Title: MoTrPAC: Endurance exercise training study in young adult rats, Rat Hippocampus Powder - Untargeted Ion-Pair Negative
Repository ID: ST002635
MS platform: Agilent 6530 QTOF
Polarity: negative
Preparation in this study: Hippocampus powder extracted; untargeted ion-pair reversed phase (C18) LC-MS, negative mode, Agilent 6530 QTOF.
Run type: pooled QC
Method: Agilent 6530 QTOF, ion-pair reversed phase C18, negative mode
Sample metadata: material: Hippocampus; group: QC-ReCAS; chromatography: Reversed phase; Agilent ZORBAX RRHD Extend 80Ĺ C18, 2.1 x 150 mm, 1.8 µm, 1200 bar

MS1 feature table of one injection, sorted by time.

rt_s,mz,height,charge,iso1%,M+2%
513,791.087,2.1e3,-,-,-
513,1185.087,1.7e3,1,60,-
513,1096.101,1.6e3,1,60,89
513,218.104,1.5e3,-,-,-
513,361.075,1.5e3,-,-,-
513,835.058,1.4e3,-,-,-
513,1184.071,1.4e3,-,-,-
513,1118.084,1.4e3,1,51,66
513,1162.088,1.3e3,-,-,-
513,368.038,1.1e3,-,-,-
513,1073.156,1.1e3,2,116,-
513,530.958,9.0e2,-,-,-
513,838.021,7.8e2,-,-,-
513,1076.179,7.4e2,-,-,-
513,1084.648,7.4e2,-,-,-
513,619.996,7.4e2,-,-,-
513,1035.153,7.0e2,-,-,-
513,895.072,7.0e2,-,-,-
514,813.070,2.4e3,-,-,-
514,1100.119,2.3e3,-,-,-
514,1106.128,2.2e3,1,51,-
514,819.087,1.9e3,-,-,-
514,816.043,1.8e3,-,-,-
514,586.049,1.7e3,-,-,-
514,600.989,1.7e3,-,-,-
514,815.025,1.5e3,-,-,-
514,617.020,1.2e3,-,-,-
514,453.015,1.2e3,-,-,-
514,672.125,1.2e3,-,-,-
514,1191.102,9.9e2,-,-,-
514,507.020,9.9e2,-,-,-
514,1142.107,9.8e2,-,-,-
514,459.197,9.1e2,-,-,-
514,778.094,8.2e2,-,-,-
514,917.054,8.1e2,-,-,-
514,771.022,7.5e2,-,-,-
514,809.062,6.9e2,-,-,-
514,926.332,6.7e2,-,-,-
514,884.286,6.7e2,-,-,-
514,499.989,6.6e2,-,-,-
